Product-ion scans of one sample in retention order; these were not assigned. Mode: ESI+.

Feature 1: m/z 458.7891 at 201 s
89.062 413
133.087 999
177.113 914
188.100 92
210.120 208
221.140 223
232.130 134
243.158 126
283.171 123
287.058 97
287.191 96
300.893 107
305.163 95
391.189 153

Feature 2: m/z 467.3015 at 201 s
89.061 348
133.086 509
177.108 220
178.147 168
188.107 151
221.139 168
232.128 220
247.072 151
254.141 312
262.148 175
316.113 270
321.116 155
385.809 175
461.270 999

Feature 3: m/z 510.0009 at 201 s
168.982 215
229.920 275
341.787 225
352.869 206
423.133 210
426.091 270
432.163 215
451.501 196
472.766 303
489.746 289
498.491 632
499.515 194
507.493 999
508.000 275

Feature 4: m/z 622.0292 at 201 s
133.089 91
206.974 78
233.073 101
267.940 112
290.937 76
292.922 103
312.202 82
349.972 74
394.079 79
414.972 72
455.993 108
540.017 215
559.790 97
622.034 999

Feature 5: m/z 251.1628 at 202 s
111.079 64
117.996 56
154.938 72
193.126 62
198.928 103
220.047 61
222.021 52
227.961 43
228.111 47
233.113 44
234.953 418
235.077 61
248.105 47
251.161 999

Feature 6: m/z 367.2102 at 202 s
119.085 62
219.098 69
221.017 61
223.090 68
251.129 361
270.113 85
298.147 65
299.914 73
309.180 105
349.135 62
351.120 78
365.139 112
365.202 223
367.209 999

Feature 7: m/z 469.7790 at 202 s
89.061 999
133.085 693
167.072 543
177.109 502
195.123 767
252.157 580
254.150 479
267.048 539
411.137 547
441.896 534
448.852 488
450.770 780
451.237 580
467.271 808

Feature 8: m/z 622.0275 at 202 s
227.929 85
231.097 73
233.081 282
235.166 65
254.930 61
368.139 65
384.867 72
413.967 105
436.207 69
475.994 112
540.002 89
556.174 71
558.019 66
622.027 999

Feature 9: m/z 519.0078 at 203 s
139.051 167
181.045 156
250.922 176
289.074 151
342.936 148
352.868 168
400.830 187
427.325 164
451.018 181
498.502 245
507.494 999
508.499 249
516.174 179
516.506 275

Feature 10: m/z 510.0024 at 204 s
162.061 300
167.083 375
247.931 390
260.065 330
267.133 285
270.053 279
386.473 486
395.486 342
493.808 288
498.502 714
498.993 411
507.496 999
507.755 333
508.000 471

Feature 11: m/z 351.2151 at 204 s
102.090 65
226.031 74
251.160 96
267.091 66
300.139 107
307.144 69
311.947 79
329.190 69
333.196 66
333.932 85
342.085 94
349.046 61
349.202 141
351.218 999

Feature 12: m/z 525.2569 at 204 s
161.026 353
181.046 377
233.070 498
235.063 383
293.140 373
373.055 427
449.114 451
491.262 864
500.724 340
502.248 999
502.771 760
508.008 498
508.127 387
523.194 367

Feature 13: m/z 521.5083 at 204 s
191.072 186
207.003 245
269.023 185
311.084 170
319.872 179
451.494 179
478.744 181
491.250 195
498.486 373
498.519 202
501.811 204
507.499 999
507.990 398
519.152 232

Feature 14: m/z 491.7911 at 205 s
89.060 604
102.069 114
133.086 999
152.109 125
177.113 470
243.157 171
247.882 126
254.144 216
333.067 128
356.130 113
390.278 115
483.280 190
483.776 152
489.239 126

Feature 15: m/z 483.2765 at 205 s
89.044 399
133.085 759
177.113 999
199.031 346
266.147 293
272.908 300
284.180 346
287.038 373
314.850 376
316.907 392
353.224 317
428.855 353
430.115 356
446.858 603

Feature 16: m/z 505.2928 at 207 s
89.060 314
102.071 105
131.070 102
133.085 999
166.093 110
177.111 552
178.113 111
189.113 92
199.122 98
233.128 102
239.150 97
265.166 131
498.495 144
505.292 176

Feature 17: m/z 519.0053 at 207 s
133.085 62
150.969 59
191.079 60
437.972 60
499.004 107
502.650 75
507.495 195
507.990 102
510.506 67
516.230 75
516.280 999
516.498 91
516.783 907
517.282 391

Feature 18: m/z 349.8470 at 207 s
133.082 342
152.060 571
183.208 407
209.121 489
251.069 441
262.126 337
265.172 368
276.952 428
291.134 372
295.195 372
328.160 493
332.965 441
333.207 350
349.848 999

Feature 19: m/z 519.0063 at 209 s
89.060 734
117.089 136
131.070 146
133.086 999
134.092 189
177.111 642
199.126 210
221.138 116
243.154 98
359.150 111
395.480 120
507.503 230
507.990 86
516.279 114

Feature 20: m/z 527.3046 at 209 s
89.059 419
117.097 107
122.061 90
133.086 999
134.085 133
177.114 151
188.104 98
210.123 105
221.139 105
254.139 118
284.176 115
302.079 103
327.202 172
382.942 107

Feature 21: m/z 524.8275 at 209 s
89.059 288
131.072 155
133.087 999
153.082 112
166.086 206
175.034 125
177.110 464
181.053 175
182.053 149
221.135 121
261.072 115
327.194 119
424.176 111
507.492 163

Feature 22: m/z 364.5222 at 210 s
89.060 592
124.036 407
131.068 613
133.081 999
177.115 444
194.121 417
211.074 582
221.129 772
222.083 465
228.111 756
251.077 470
265.145 449
266.062 417
284.145 587

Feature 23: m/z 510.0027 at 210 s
139.053 221
179.068 324
184.984 185
332.872 167
437.004 183
451.498 240
452.488 214
453.953 164
480.494 174
497.895 211
498.492 999
499.150 209
507.502 686
508.002 650

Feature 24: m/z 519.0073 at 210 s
89.062 551
133.087 286
177.116 267
275.104 243
288.896 252
321.932 308
369.966 278
388.814 243
399.108 282
489.498 252
498.489 321
498.998 306
507.501 999
508.001 312

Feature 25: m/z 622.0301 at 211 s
137.061 59
139.076 64
205.046 125
326.921 64
333.950 66
413.978 73
415.977 70
432.482 84
469.055 65
475.992 63
540.004 77
587.159 66
587.771 60
622.029 999

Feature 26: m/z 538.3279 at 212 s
87.047 308
89.061 999
90.080 150
107.068 277
133.088 636
177.113 300
180.076 180
181.059 150
221.141 244
239.156 257
251.095 182
304.100 170
327.871 182
536.609 164

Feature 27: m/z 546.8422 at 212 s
89.059 461
133.085 999
135.089 222
177.115 327
178.114 185
220.138 222
221.139 550
232.128 500
239.150 201
316.037 171
337.336 178
462.307 173
527.000 206
545.309 171

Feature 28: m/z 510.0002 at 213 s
194.077 107
213.082 113
265.056 136
282.074 97
286.033 96
323.846 113
429.868 96
429.955 118
480.490 131
498.485 309
498.990 211
507.500 999
507.996 240
508.184 105

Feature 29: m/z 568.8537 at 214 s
87.049 94
89.060 457
133.086 999
177.113 436
188.105 112
221.140 249
222.142 124
254.142 103
265.172 127
274.182 107
283.179 117
353.216 132
397.240 93
568.860 186

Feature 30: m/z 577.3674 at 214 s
89.059 163
133.087 999
177.114 280
178.123 143
221.138 239
239.147 126
395.308 116
523.268 144
524.009 112
560.331 195
569.355 122
571.341 251
571.831 163
577.366 158

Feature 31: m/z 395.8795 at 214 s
89.060 926
90.062 74
102.069 127
124.085 111
133.086 999
155.101 106
177.111 747
178.116 87
199.129 75
221.141 190
239.148 119
283.174 224
327.196 111
394.212 104

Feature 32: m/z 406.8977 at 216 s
89.061 999
133.086 754
144.076 185
177.114 563
179.132 230
189.044 176
218.104 298
221.136 368
233.070 377
249.129 220
262.135 186
277.099 297
283.177 327
356.852 173

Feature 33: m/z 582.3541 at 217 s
87.046 438
131.068 322
133.085 999
155.098 273
162.067 279
178.067 293
206.993 285
239.059 350
346.072 302
357.130 276
363.405 288
430.892 344
518.482 359
552.541 299

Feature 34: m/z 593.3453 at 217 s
89.058 485
133.089 999
144.085 537
174.028 721
177.112 843
177.179 570
221.134 669
385.339 467
408.236 462
493.150 462
509.670 495
515.427 594
590.887 467
591.365 976

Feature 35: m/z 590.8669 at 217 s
99.046 339
133.084 999
137.056 350
149.098 332
174.026 711
227.118 324
232.137 419
273.100 350
300.086 449
398.852 324
414.020 441
417.162 372
501.461 332
521.284 427

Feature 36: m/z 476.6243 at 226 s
89.060 940
117.092 72
133.087 999
134.091 85
135.108 76
155.100 81
177.112 323
195.071 80
221.141 165
239.147 119
251.096 80
265.163 94
283.171 176
327.199 79

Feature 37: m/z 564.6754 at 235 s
89.062 183
102.068 175
133.086 999
134.086 142
155.099 140
164.104 160
177.112 367
229.118 100
265.165 186
283.175 131
371.228 155
442.268 107
465.244 123
504.311 113

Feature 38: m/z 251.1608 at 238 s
99.115 113
141.090 115
153.055 132
162.061 171
184.209 156
186.923 109
191.939 159
197.112 182
200.101 105
216.925 107
232.083 153
234.954 219
249.102 195
251.161 999

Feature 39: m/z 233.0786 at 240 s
97.110 103
98.931 44
173.935 157
177.894 47
188.938 40
192.064 60
205.041 129
216.142 46
233.080 999

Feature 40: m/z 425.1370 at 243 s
120.054 335
152.058 431
153.056 398
175.080 382
177.118 349
201.021 345
282.895 312
311.085 352
373.066 398
373.103 402
386.118 999
410.132 319
416.860 352
423.221 425

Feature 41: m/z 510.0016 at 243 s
133.088 173
377.080 126
439.286 151
480.491 254
481.486 129
490.047 130
498.494 711
498.988 126
499.133 130
507.269 297
507.499 999
507.596 165
508.234 127
508.302 284

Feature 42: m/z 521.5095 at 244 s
89.063 505
130.044 344
133.086 502
134.090 539
173.112 344
177.112 999
221.141 347
229.924 375
327.200 969
453.947 350
487.136 417
487.761 649
498.495 439
507.500 423

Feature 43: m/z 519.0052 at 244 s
146.103 200
261.108 389
264.104 201
267.122 164
309.891 169
451.503 217
454.756 176
454.927 239
498.280 244
498.491 343
502.015 172
507.500 999
507.996 495
516.606 201

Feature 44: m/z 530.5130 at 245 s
133.088 646
177.110 999
183.062 340
265.946 346
284.131 327
287.026 444
347.218 346
407.104 385
414.876 310
442.825 330
500.146 392
507.512 428
511.132 353
516.497 353

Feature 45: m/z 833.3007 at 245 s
179.074 484
181.105 438
205.044 575
206.048 821
393.232 470
421.156 452
465.661 552
535.103 470
701.163 588
769.046 447
817.510 511
830.277 479
831.276 999
833.289 516

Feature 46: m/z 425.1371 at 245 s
113.097 358
117.091 379
137.057 312
177.069 379
204.007 369
219.083 337
289.175 450
375.218 347
383.144 319
393.270 425
395.134 369
407.014 354
423.232 999
423.327 354

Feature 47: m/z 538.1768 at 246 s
133.084 307
146.093 294
177.110 271
261.120 376
278.181 284
433.487 289
456.073 301
489.161 268
504.975 314
514.171 404
519.524 363
524.270 342
535.324 304
538.180 999

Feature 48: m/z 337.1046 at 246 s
119.079 276
143.104 83
181.118 224
193.087 362
202.115 319
203.063 181
221.223 389
300.906 187
322.936 319
331.141 251
331.223 264
335.178 141
335.224 913
337.102 999

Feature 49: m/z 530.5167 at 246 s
89.060 728
133.089 277
199.120 338
261.110 999
262.107 310
272.884 357
294.180 293
326.930 285
396.281 299
398.489 285
400.078 354
507.520 315
513.764 285
519.507 551

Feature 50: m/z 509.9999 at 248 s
147.103 240
163.074 232
229.919 272
300.144 191
378.936 173
383.110 202
418.201 173
452.718 198
498.497 565
498.657 210
501.826 173
507.299 290
507.495 999
507.999 386

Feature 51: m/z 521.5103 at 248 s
133.063 238
177.113 222
261.108 268
335.221 277
352.227 220
451.492 299
480.518 303
498.490 694
503.143 222
507.495 999
516.492 246
519.299 362
519.498 261
519.814 364

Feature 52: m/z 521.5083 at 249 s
143.084 262
181.050 383
218.102 354
255.057 262
259.032 277
387.210 326
414.074 285
453.941 357
498.487 383
499.007 349
507.499 999
507.997 390
509.497 362
519.314 606

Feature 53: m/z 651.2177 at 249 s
84.080 362
143.110 319
179.069 350
254.159 380
267.039 353
321.114 353
333.221 353
387.206 999
407.186 374
449.138 362
481.665 455
485.166 322
543.173 315
651.216 693

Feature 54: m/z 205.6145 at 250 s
124.119 186
149.138 231
151.067 190
154.025 188
158.082 239
167.095 484
176.098 251
185.099 399
186.112 395
189.039 176
194.105 999
195.065 176
196.068 217
203.110 902

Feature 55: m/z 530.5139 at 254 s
125.098 285
131.076 268
167.064 229
245.091 271
342.920 317
377.883 253
411.993 357
426.995 239
482.919 246
484.163 322
496.172 305
498.484 404
507.503 999
511.013 416

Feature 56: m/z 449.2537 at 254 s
89.060 479
133.085 999
184.139 561
225.079 454
251.061 500
291.033 474
304.189 454
305.128 495
317.186 540
360.844 540
369.352 505
429.266 551
447.235 897
447.276 596

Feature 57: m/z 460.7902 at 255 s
89.070 540
95.052 316
103.075 999
117.090 285
133.087 273
252.137 370
269.043 322
284.220 319
297.132 288
298.109 316
372.395 343
443.163 328
446.289 285
460.786 316

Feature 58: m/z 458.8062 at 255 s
103.076 999
104.080 276
117.092 328
147.100 402
165.110 235
177.084 291
191.128 411
217.126 226
237.158 230
293.019 199
294.056 314
344.166 217
349.142 206
423.145 230

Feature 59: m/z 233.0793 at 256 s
105.072 77
165.926 131
171.013 82
223.039 53
233.077 999

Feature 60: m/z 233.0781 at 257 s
113.963 113
134.062 17
188.120 44
195.053 107
207.041 71
207.057 67
233.077 999

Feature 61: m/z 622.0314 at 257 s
131.047 52
207.070 65
250.921 52
269.933 91
317.037 53
328.123 55
338.225 69
428.847 76
477.998 66
537.207 80
540.012 52
581.728 56
591.499 76
622.032 999

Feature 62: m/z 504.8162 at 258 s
85.067 258
103.074 725
133.086 999
147.105 693
153.051 300
180.099 271
199.093 269
246.148 303
261.125 459
265.158 343
301.075 256
488.040 306
503.217 366
503.258 353

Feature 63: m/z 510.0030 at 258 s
137.058 168
319.142 131
393.978 131
397.216 135
451.495 161
473.949 147
498.485 484
498.590 190
502.851 176
507.297 585
507.496 999
507.801 336
507.998 280
508.293 243

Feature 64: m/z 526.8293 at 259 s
89.061 357
103.076 800
117.090 444
133.087 447
140.096 433
147.101 999
273.189 379
306.995 350
345.376 433
393.226 371
447.353 447
507.526 429
524.846 444
526.834 562

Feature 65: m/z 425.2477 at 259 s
181.128 559
208.134 474
222.109 605
226.218 999
262.917 634
287.834 594
290.072 599
293.102 439
293.176 497
298.208 554
310.168 451
352.309 485
394.214 457
423.255 508

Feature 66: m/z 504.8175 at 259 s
117.091 561
165.100 534
175.130 839
239.153 520
251.127 999
253.165 570
385.278 598
395.484 474
435.195 552
440.161 493
446.992 511
449.890 502
483.023 579
503.311 516

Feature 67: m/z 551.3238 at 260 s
89.061 81
103.077 140
133.086 97
147.101 211
232.132 83
311.226 79
355.217 88
381.823 95
403.022 83
444.780 97
548.848 258
549.304 248
549.357 281
551.322 999

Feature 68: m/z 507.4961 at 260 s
89.059 357
133.087 434
177.048 328
195.107 311
232.128 325
287.126 300
320.913 314
321.931 334
383.061 340
395.987 300
404.489 402
498.486 374
505.267 391
507.493 999

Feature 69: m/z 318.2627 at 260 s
109.063 322
137.063 144
147.080 121
194.907 163
199.170 999
211.970 485
213.166 223
230.921 211
245.037 185
276.939 83
281.248 175
299.000 147
301.071 341
310.260 80

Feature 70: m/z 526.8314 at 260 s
103.072 999
107.069 711
114.090 699
117.095 748
147.102 631
191.132 919
205.141 638
293.202 987
297.686 784
330.088 607
412.487 870
413.188 650
475.140 674
507.480 705

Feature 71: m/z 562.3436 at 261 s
103.075 999
117.094 220
129.086 140
131.109 209
133.086 310
147.102 709
196.085 143
239.129 194
255.086 136
313.108 138
363.208 141
379.003 149
465.283 141
549.503 166

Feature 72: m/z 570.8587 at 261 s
103.073 999
117.088 610
133.090 440
134.089 729
147.099 528
239.140 463
300.155 544
338.895 409
341.136 386
377.230 451
404.202 436
439.233 401
493.122 420
513.466 575

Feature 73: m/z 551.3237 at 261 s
117.094 182
177.114 158
224.171 158
245.080 178
251.123 171
343.091 173
347.074 158
395.219 160
432.193 176
470.990 207
527.007 358
549.307 316
549.345 245
551.321 999

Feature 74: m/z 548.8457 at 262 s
89.060 497
103.074 848
117.092 492
131.076 908
143.113 557
147.098 888
157.080 567
221.135 537
342.984 507
454.046 517
457.917 743
474.807 562
482.856 492
548.844 999

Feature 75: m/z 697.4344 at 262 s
97.066 146
210.111 170
232.233 155
328.048 139
359.862 178
424.696 151
428.122 169
445.817 144
455.539 136
516.144 181
565.088 142
590.351 148
690.387 220
697.439 999

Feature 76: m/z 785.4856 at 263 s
81.031 56
287.093 50
291.158 52
293.227 53
322.837 55
371.054 50
515.130 56
612.346 66
703.081 50
725.141 53
748.962 57
782.545 85
783.267 53
785.486 999

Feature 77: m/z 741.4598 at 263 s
175.115 166
184.076 152
284.129 182
433.251 131
466.812 176
493.755 134
494.822 129
509.704 182
562.688 135
656.853 151
700.884 225
701.492 144
739.438 170
741.467 999

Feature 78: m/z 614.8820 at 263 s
89.059 585
103.077 693
147.108 386
177.116 699
179.065 421
267.102 393
277.093 393
376.915 359
432.169 477
553.434 380
560.154 376
594.716 581
612.707 439
614.882 999

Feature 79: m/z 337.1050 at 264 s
123.114 111
199.040 138
202.111 255
237.972 219
253.071 179
271.053 158
283.094 109
308.911 126
326.902 141
330.154 115
335.086 108
335.180 231
335.221 387
337.103 999

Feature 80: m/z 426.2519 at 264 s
103.077 659
111.082 239
131.075 217
134.092 244
147.100 332
162.137 244
167.104 235
181.117 264
247.049 190
262.920 281
319.089 193
387.206 193
424.257 230
426.254 999

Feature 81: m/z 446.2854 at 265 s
103.075 999
117.089 361
133.065 427
133.083 199
147.107 234
154.068 163
155.094 211
177.111 405
187.110 149
297.137 167
307.156 153
321.677 159
325.231 156
428.873 158

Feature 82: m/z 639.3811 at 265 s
103.075 537
147.102 328
225.046 225
250.183 171
270.254 206
273.192 195
303.990 190
380.059 176
458.516 171
491.001 207
509.709 195
614.017 228
637.399 284
639.372 999

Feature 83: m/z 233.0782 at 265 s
133.013 37
217.045 81
233.077 999

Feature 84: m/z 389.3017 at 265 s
167.027 156
256.259 147
267.116 148
270.241 512
271.251 184
297.100 148
298.835 148
326.847 162
334.873 274
350.866 148
352.872 142
370.879 358
386.888 156
389.298 999

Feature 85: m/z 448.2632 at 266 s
87.041 120
89.064 110
147.110 223
161.119 176
191.129 180
221.138 110
309.881 115
320.114 97
370.726 100
380.168 101
436.280 106
445.760 138
445.793 140
448.260 999

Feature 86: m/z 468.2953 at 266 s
117.090 999
133.092 371
147.104 733
161.115 346
177.112 431
221.136 360
231.139 483
282.180 343
334.177 291
367.223 274
375.218 299
443.135 327
459.792 277
465.264 365

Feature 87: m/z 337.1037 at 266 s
76.034 107
110.072 85
125.095 88
156.069 85
179.083 88
220.935 124
279.158 88
314.860 88
316.918 88
320.897 104
335.129 104
335.173 112
335.227 101
337.104 999

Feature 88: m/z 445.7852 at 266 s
103.074 763
117.084 307
133.085 904
142.071 370
143.106 606
147.100 999
166.072 370
177.111 304
211.102 307
221.136 293
345.333 296
383.212 304
427.850 396
444.243 376

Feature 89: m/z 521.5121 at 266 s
197.129 228
265.133 239
291.978 249
301.135 279
353.110 226
379.861 228
394.410 288
404.480 226
461.511 230
475.311 230
498.495 269
507.500 999
516.501 502
519.327 656

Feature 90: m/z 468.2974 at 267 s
89.061 436
99.082 337
103.075 999
117.096 348
118.093 436
131.104 284
133.086 799
147.103 853
165.110 345
191.126 539
309.191 282
311.204 353
365.199 361
373.215 306

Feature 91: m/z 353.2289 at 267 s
177.127 223
229.102 155
231.062 189
272.887 244
277.074 227
277.146 254
283.008 232
298.936 169
334.211 138
339.689 285
351.215 796
353.231 999

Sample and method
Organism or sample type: Homo sapiens
Acquired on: maXis
Sample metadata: extract: ethanol-water 1:1; method: C18 reverse phase, ESI positive, maXis; clinical group: healthy; material: facial skin swab
Title: Shiseido skin samples
